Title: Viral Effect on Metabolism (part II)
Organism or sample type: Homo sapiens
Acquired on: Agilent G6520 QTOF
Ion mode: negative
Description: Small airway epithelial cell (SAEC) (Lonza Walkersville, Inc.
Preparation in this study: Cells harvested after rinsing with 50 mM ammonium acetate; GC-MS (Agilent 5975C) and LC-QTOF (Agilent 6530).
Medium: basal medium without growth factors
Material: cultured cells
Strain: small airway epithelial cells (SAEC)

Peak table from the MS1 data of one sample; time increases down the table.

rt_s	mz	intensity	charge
632	529.044	3.0e3	-
632	435.123	3.0e3	-
632	589.065	3.0e3	1
632	731.408	2.8e3	-
632	647.344	1.6e3	-
632	648.339	1.3e3	-
632	670.360	1.3e3	-
633	419.052	2.8e3	-
633	516.061	1.9e3	-
633	553.005	1.9e3	-
633	691.383	1.9e3	-
633	702.376	1.6e3	-
633	493.122	1.6e3	-
633	692.158	1.5e3	-
633	671.071	1.4e3	-
634	387.026	2.9e3	-
634	704.371	2.9e3	-
634	837.475	2.9e3	1
634	688.371	2.7e3	-
634	690.389	2.5e3	-
634	359.029	2.3e3	-
634	793.056	2.1e3	-
634	674.358	2.1e3	-
634	672.375	2.1e3	-
634	301.066	1.7e3	-
634	1035.122	1.4e3	-
634	441.030	1.2e3	-
634	382.070	1.2e3	-
635	432.081	4.1e3	1
635	731.083	3.2e3	1
635	705.386	2.5e3	-
635	865.469	2.3e3	-
635	745.420	1.9e3	1
635	569.032	1.5e3	-
635	733.405	1.4e3	-
635	662.353	1.4e3	-
635	776.139	1.3e3	-
636	590.253	3.0e3	-
636	487.029	2.5e3	-
636	663.375	2.2e3	-
636	732.413	1.8e3	-
636	687.238	1.6e3	-
636	647.352	1.6e3	-
636	427.020	1.4e3	-
636	859.030	1.4e3	-
636	562.257	1.3e3	-
637	689.398	4.1e3	1
637	510.993	3.4e3	-
637	717.399	2.8e3	1
637	703.380	2.0e3	-
637	509.152	1.8e3	-
637	660.950	1.5e3	-
637	771.222	1.5e3	-
637	866.461	1.5e3	-
637	682.932	1.3e3	-
637	421.013	1.3e3	-
637	716.397	1.3e3	-
637	574.259	1.2e3	-
638	467.151	3.3e3	-
638	576.966	3.0e3	-
638	633.299	2.1e3	-
638	715.412	1.8e3	-
638	367.039	1.7e3	-
638	538.046	1.6e3	-
638	593.144	1.5e3	-
639	518.185	2.8e3	-
639	527.144	2.8e3	-
639	511.138	2.2e3	-
639	639.086	2.0e3	-
639	676.355	1.8e3	-
639	793.203	1.4e3	-
639	255.104	1.4e3	-
639	315.040	1.4e3	-
639	706.392	1.3e3	-
640	533.124	4.2e3	1
640	573.114	2.3e3	-
640	691.385	2.0e3	-
640	487.181	1.8e3	-
640	211.065	1.6e3	-
640	729.402	1.5e3	-
640	745.053	1.5e3	-
641	591.255	1.5e3	-
641	255.027	1.3e3	-
641	185.152	1.3e3	-
641	246.004	1.2e3	-
642	255.981	3.8e3	-
642	190.010	2.6e3	-
642	249.031	1.9e3	-
642	679.080	1.8e3	-
642	427.016	1.7e3	-
642	301.051	1.3e3	-
643	232.020	3.2e3	-
643	391.106	2.3e3	-
643	318.109	2.3e3	-
643	354.122	1.9e3	-
643	730.394	1.5e3	-
643	358.092	1.4e3	-
643	269.038	1.3e3	-
643	662.363	1.3e3	-
643	728.417	1.3e3	-
644	296.122	3.6e3	-
644	353.177	3.1e3	-
644	349.094	3.0e3	-
644	99.007	2.7e3	-
644	292.048	1.9e3	-
644	525.110	1.7e3	-
644	754.436	1.5e3	-
644	314.188	1.5e3	-
644	314.023	1.4e3	-
644	565.313	1.4e3	-
644	272.011	1.3e3	-
644	908.054	1.3e3	-
644	612.796	1.3e3	-
645	275.053	2.1e3	-
645	459.143	1.9e3	-
645	295.974	1.7e3	-
645	247.983	1.5e3	-
645	309.026	1.5e3	-
645	258.051	1.4e3	-
645	516.954	1.3e3	-
645	756.409	1.2e3	-
645	302.954	1.2e3	-
646	439.031	2.6e3	-
646	419.148	2.5e3	-
646	497.068	1.7e3	-
646	455.059	1.6e3	-
646	608.367	1.4e3	-
646	229.082	1.4e3	-
646	418.084	1.4e3	-
646	414.991	1.3e3	-
646	371.184	1.3e3	-
646	374.050	1.2e3	-
647	415.065	3.4e3	-
647	563.322	3.4e3	1
647	373.056	3.2e3	-
647	434.947	2.3e3	-
647	367.115	2.1e3	-
647	631.076	1.5e3	-
647	674.920	1.4e3	-
647	538.300	1.4e3	-
647	365.258	1.3e3	-
647	309.020	1.3e3	-
648	502.985	2.9e3	-
648	279.059	2.0e3	-
648	361.946	1.8e3	-
648	544.983	1.6e3	-
648	330.981	1.6e3	-
648	255.107	1.4e3	-
649	397.020	4.2e3	-
649	580.349	3.6e3	-
649	376.906	2.0e3	-
649	755.450	1.9e3	-
649	606.357	1.8e3	-
649	519.193	1.3e3	-
649	622.348	1.3e3	-
650	345.073	2.6e3	-
650	568.955	2.6e3	-
650	163.049	2.4e3	-
650	249.080	2.3e3	-
650	273.044	2.3e3	-
650	447.267	1.4e3	-
650	494.292	1.4e3	-
651	211.064	2.1e3	-
651	261.064	2.0e3	-
651	329.060	1.8e3	-
651	243.069	1.2e3	-
652	143.021	1.8e3	-
652	479.006	1.4e3	-
653	225.080	2.4e3	-
653	444.975	1.4e3	-
654	410.990	3.9e3	-
654	269.041	2.0e3	-
654	450.977	1.9e3	-
654	475.297	1.3e3	-
655	368.975	4.0e3	-
655	352.860	2.1e3	-
655	431.099	1.8e3	-
655	506.832	1.7e3	-
655	608.950	1.6e3	-
655	242.949	1.4e3	-
655	255.104	1.3e3	-
656	367.118	1.6e3	-
656	218.985	1.4e3	-
656	461.283	1.3e3	-
657	440.861	1.7e3	-
657	480.969	1.6e3	-
657	262.072	1.2e3	-
658	310.932	3.6e3	-
658	164.978	2.8e3	-
658	547.220	1.6e3	-
658	492.989	1.5e3	-
658	258.049	1.3e3	-
658	394.975	1.2e3	-
658	295.050	1.2e3	-
659	263.011	3.2e3	-
659	330.985	1.6e3	-
659	434.289	1.6e3	-
659	432.263	1.3e3	-
659	544.977	1.2e3	-
660	373.054	2.8e3	-
